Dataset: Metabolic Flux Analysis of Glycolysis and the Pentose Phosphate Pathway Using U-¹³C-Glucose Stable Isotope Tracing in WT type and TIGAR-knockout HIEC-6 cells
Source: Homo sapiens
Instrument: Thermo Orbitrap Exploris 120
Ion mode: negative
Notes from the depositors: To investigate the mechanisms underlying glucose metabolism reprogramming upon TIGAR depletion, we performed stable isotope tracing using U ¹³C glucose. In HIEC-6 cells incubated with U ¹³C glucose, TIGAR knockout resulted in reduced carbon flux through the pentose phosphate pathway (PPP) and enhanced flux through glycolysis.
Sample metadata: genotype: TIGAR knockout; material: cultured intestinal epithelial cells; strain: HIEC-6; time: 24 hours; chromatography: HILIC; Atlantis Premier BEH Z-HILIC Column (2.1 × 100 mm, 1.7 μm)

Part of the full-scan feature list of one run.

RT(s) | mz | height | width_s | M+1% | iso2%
238 | 99.9258 | 3.1e5 | 7 | - | -
238 | 172.8301 | 3.0e5 | 3 | - | -
238 | 236.9713 | 1.6e6 | 28 | - | -
238 | 295.0501 | 1.3e6 | 2 | 8 | 34
238 | 201.0255 | 7.3e5 | 3 | - | -
238 | 338.0430 | 4.3e5 | 2 | 11 | -
238 | 258.9219 | 3.2e5 | 2 | - | -
238 | 156.9909 | 2.5e5 | 5 | - | -
238 | 260.9189 | 2.4e5 | 2 | - | -
239 | 313.0212 | 2.3e5 | 2 | - | -
239 | 130.0510 | 2.6e5 | 4 | - | -
239 | 92.0345 | 7.5e5 | 2 | - | -
239 | 191.9838 | 7.3e5 | 3 | - | -
240 | 163.8403 | 1.0e6 | 2 | - | -
240 | 211.9292 | 3.9e5 | 5 | - | -
240 | 190.9860 | 2.9e5 | 7 | - | -
240 | 135.8948 | 8.3e5 | 3 | - | -
240 | 128.0353 | 7.5e5 | 2 | - | -
240 | 117.9287 | 6.2e5 | 5 | - | -
240 | 132.9002 | 4.5e5 | 8 | - | -
240 | 137.8919 | 2.9e5 | 2 | - | -
241 | 92.0345 | 7.0e5 | 1 | - | -
241 | 195.9058 | 5.3e5 | 3 | - | -
241 | 238.9688 | 2.4e5 | 7 | 12 | -
241 | 187.8848 | 2.1e5 | 3 | - | -
241 | 139.0433 | 4.1e5 | 2 | - | -
241 | 92.9280 | 2.1e5 | 4 | - | -
242 | 167.0210 | 1.9e6 | 1 | - | -
242 | 98.9491 | 3.0e5 | 6 | - | -
242 | 128.0353 | 7.1e5 | 3 | - | -
242 | 88.0404 | 6.6e5 | 1 | - | -
242 | 192.9114 | 3.4e5 | 3 | - | -
242 | 176.8953 | 2.8e5 | 3 | - | -
242 | 181.9660 | 2.8e5 | 1 | - | -
242 | 126.0031 | 2.8e5 | 1 | - | -
242 | 99.9258 | 2.5e5 | 3 | - | -
242 | 304.9790 | 2.3e5 | 4 | - | -
242 | 135.0299 | 1.5e6 | 1 | - | -
242 | 208.9849 | 6.7e5 | 1 | - | -
242 | 77.0155 | 4.3e5 | 1 | - | -
242 | 75.0088 | 3.3e5 | 1 | - | -
242 | 384.0881 | 3.2e5 | 1 | - | -
242 | 92.0345 | 9.1e5 | 2 | - | -
242 | 119.0170 | 4.8e5 | 1 | - | -
243 | 271.0040 | 1.4e6 | 2 | - | -
243 | 480.9850 | 1.3e6 | 4 | - | -
243 | 567.0064 | 1.1e6 | 4 | - | -
243 | 398.9821 | 6.7e5 | 1 | - | -
243 | 235.0370 | 6.4e5 | 2 | - | -
243 | 316.9788 | 4.9e5 | 1 | - | -
243 | 485.0030 | 4.4e5 | 1 | - | -
243 | 562.9880 | 4.1e5 | 1 | - | -
243 | 483.1009 | 3.5e5 | 1 | - | -
243 | 481.0464 | 3.5e5 | 1 | - | -
243 | 427.0188 | 3.4e5 | 1 | - | -
243 | 126.0032 | 1.3e6 | 2 | - | -
243 | 118.9694 | 1.2e6 | 1 | - | -
243 | 79.9573 | 7.7e5 | 2 | - | -
243 | 212.0652 | 6.8e5 | 2 | - | -
243 | 410.9872 | 5.5e5 | 2 | - | -
243 | 822.0063 | 5.1e5 | 1 | - | -
243 | 727.9923 | 4.1e5 | 1 | - | -
243 | 91.0504 | 2.1e6 | 3 | - | -
243 | 288.0135 | 1.8e6 | 2 | - | -
243 | 364.9788 | 1.3e6 | 2 | - | -
243 | 79.5606 | 1.3e6 | 1 | - | -
243 | 127.0013 | 1.1e6 | 7 | - | -
243 | 829.0779 | 7.3e5 | 3 | - | -
243 | 458.0744 | 4.2e5 | 2 | - | -
243 | 198.9755 | 1.5e6 | 5 | - | -
243 | 282.9758 | 1.2e6 | 3 | - | -
243 | 800.0493 | 9.5e5 | 8 | - | -
243 | 911.0801 | 7.4e5 | 2 | - | -
243 | 937.0032 | 7.1e5 | 2 | - | -
243 | 447.0347 | 6.7e5 | 1 | - | -
243 | 1026.0404 | 6.3e5 | 2 | - | -
243 | 691.9968 | 5.1e5 | 4 | - | -
243 | 746.0701 | 4.3e5 | 2 | - | -
244 | 225.0242 | 2.1e6 | 11 | - | -
244 | 501.0656 | 1.8e6 | 2 | - | -
244 | 862.0346 | 1.8e6 | 2 | - | -
244 | 747.0749 | 1.5e6 | 2 | - | -
244 | 337.0598 | 1.5e6 | 2 | - | -
244 | 772.9970 | 1.2e6 | 4 | - | -
244 | 373.0103 | 1.1e6 | 2 | - | -
244 | 446.9818 | 1.1e6 | 4 | - | -
244 | 563.9860 | 8.5e5 | 4 | - | -
244 | 540.0777 | 7.2e5 | 1 | - | -
244 | 137.7587 | 5.2e5 | 2 | - | -
244 | 269.7134 | 4.0e5 | 2 | - | -
244 | 908.0711 | 2.0e6 | 3 | - | -
244 | 419.0626 | 1.8e6 | 3 | - | -
244 | 202.0743 | 1.7e6 | 4 | - | -
244 | 665.0718 | 1.7e6 | 3 | - | -
244 | 854.9997 | 1.2e6 | 3 | - | -
244 | 990.0731 | 1.2e6 | 3 | - | -
244 | 223.0125 | 1.0e6 | 3 | - | -
244 | 649.0093 | 9.7e5 | 4 | - | -
244 | 223.0278 | 9.6e5 | 9 | - | -
244 | 528.9845 | 9.5e5 | 4 | - | -
244 | 610.9879 | 9.0e5 | 5 | - | -
244 | 255.0566 | 8.4e5 | 2 | - | -
244 | 209.0043 | 6.7e5 | 2 | - | -
244 | 583.0687 | 2.0e6 | 2 | - | -
244 | 537.0166 | 1.3e6 | 5 | - | -
244 | 291.0074 | 1.2e6 | 8 | - | -
244 | 692.9910 | 1.2e6 | 2 | - | -
244 | 76.2561 | 7.1e5 | 3 | - | -
244 | 96.7564 | 4.1e5 | 2 | - | -
245 | 97.6723 | 1.7e6 | 4 | - | -
245 | 390.0337 | 9.3e5 | 9 | - | -
245 | 96.7571 | 7.4e5 | 3 | - | -
245 | 306.0206 | 7.2e5 | 3 | - | -
245 | 79.5606 | 1.8e6 | 3 | - | -
245 | 106.7838 | 1.2e6 | 8 | - | -
245 | 88.6722 | 7.2e5 | 8 | - | -
245 | 137.7590 | 5.1e5 | 8 | - | -
245 | 70.4491 | 1.7e6 | 7 | - | -
245 | 472.0371 | 1.0e6 | 7 | - | -
245 | 455.0134 | 9.3e5 | 5 | - | -
245 | 117.2580 | 5.0e5 | 9 | - | -
246 | 961.5488 | 2.0e6 | 5 | - | -
246 | 701.0225 | 1.1e6 | 9 | - | -
246 | 636.0430 | 1.6e6 | 7 | - | -
246 | 308.0308 | 5.9e5 | 4 | - | -
246 | 973.0280 | 1.7e6 | 8 | - | -
246 | 1003.0511 | 1.7e6 | 6 | - | -
246 | 619.0195 | 9.3e5 | 9 | - | -
246 | 76.2560 | 6.7e5 | 1 | - | -
246 | 158.2599 | 5.8e5 | 4 | - | -
246 | 234.9759 | 5.1e5 | 2 | - | -
246 | 97.7837 | 4.4e5 | 7 | - | -
246 | 305.0323 | 1.7e6 | 10 | - | -
246 | 1044.0532 | 1.7e6 | 9 | - | -
246 | 920.0459 | 1.5e6 | 6 | - | -
246 | 1014.0292 | 1.4e6 | 3 | - | -
247 | 410.9872 | 1.1e6 | 13 | - | -
247 | 606.8541 | 8.7e5 | 9 | - | -
247 | 76.8974 | 5.5e5 | 2 | - | -
247 | 587.1027 | 5.1e5 | 2 | - | -
248 | 938.0812 | 2.1e6 | 3 | - | -
248 | 387.0105 | 1.7e6 | 5 | - | -
248 | 97.6723 | 1.6e6 | 5 | - | -
248 | 920.5473 | 1.2e6 | 3 | - | -
248 | 234.9897 | 9.4e5 | 3 | - | -
248 | 1043.5515 | 9.3e5 | 10 | - | -
248 | 715.0057 | 6.8e5 | 2 | - | -
248 | 305.0137 | 1.6e6 | 4 | - | -
248 | 1020.0837 | 1.6e6 | 1 | - | -
248 | 961.0788 | 7.0e5 | 3 | - | -
248 | 427.0187 | 7.1e5 | 14 | - | -
249 | 79.5607 | 1.6e6 | 6 | - | -
249 | 551.0586 | 1.4e6 | 2 | - | -
249 | 882.0526 | 5.3e5 | 6 | - | -
249 | 986.0115 | 1.0e6 | 12 | - | -
249 | 387.0487 | 7.7e5 | 4 | - | -
249 | 306.0208 | 5.4e5 | 2 | - | -
249 | 305.0122 | 2.0e6 | 12 | - | -
249 | 387.0102 | 1.6e6 | 7 | - | -
249 | 387.0129 | 1.5e6 | 4 | - | -
249 | 904.0088 | 1.0e6 | 11 | - | -
249 | 822.0059 | 8.9e5 | 12 | - | -
250 | 305.0076 | 7.1e5 | 5 | - | -
250 | 99.0064 | 5.7e5 | 7 | - | -
250 | 70.4491 | 1.2e6 | 3 | - | -
250 | 551.0566 | 1.1e6 | 3 | - | -
250 | 482.9862 | 8.6e5 | 2 | - | -
250 | 446.9818 | 4.6e5 | 1 | - | -
251 | 1014.5304 | 1.4e6 | 7 | - | -
251 | 469.0507 | 1.2e6 | 3 | - | -
251 | 633.0690 | 1.0e6 | 4 | - | -
251 | 645.9888 | 8.9e5 | 8 | - | -
251 | 932.0264 | 8.7e5 | 9 | 78 | -
251 | 552.0502 | 4.0e5 | 3 | - | -
251 | 1015.0324 | 5.8e5 | 4 | - | -
251 | 591.0245 | 5.5e5 | 9 | - | -
251 | 308.0308 | 4.9e5 | 4 | - | -
251 | 480.0006 | 7.9e5 | 7 | - | -
251 | 283.0285 | 4.7e5 | 10 | - | -
251 | 306.0323 | 4.6e5 | 2 | - | -
251 | 114.9493 | 5.7e5 | 2 | - | -
251 | 209.0043 | 4.7e5 | 4 | - | -
252 | 551.0600 | 1.0e6 | 2 | - | -
252 | 455.0136 | 9.3e5 | 5 | - | -
252 | 282.9757 | 6.8e5 | 5 | - | -
252 | 319.0946 | 4.0e5 | 7 | - | -
252 | 305.0139 | 1.3e6 | 5 | - | -
252 | 223.0273 | 1.1e6 | 4 | - | -
252 | 610.9878 | 6.3e5 | 5 | - | -
252 | 574.9935 | 1.9e6 | 13 | - | -
252 | 447.0347 | 5.6e5 | 6 | - | -
252 | 509.0216 | 1.2e6 | 10 | - | -
252 | 116.9285 | 1.0e6 | 8 | - | -
252 | 987.0137 | 3.8e5 | 2 | - | -
253 | 1026.0098 | 7.4e5 | 4 | - | -
253 | 485.0032 | 5.1e5 | 8 | - | -
253 | 96.7571 | 3.7e5 | 2 | - | -
253 | 905.0104 | 3.5e5 | 4 | - | -
253 | 692.9909 | 4.0e5 | 2 | - | -
253 | 345.0154 | 1.1e6 | 11 | - | -
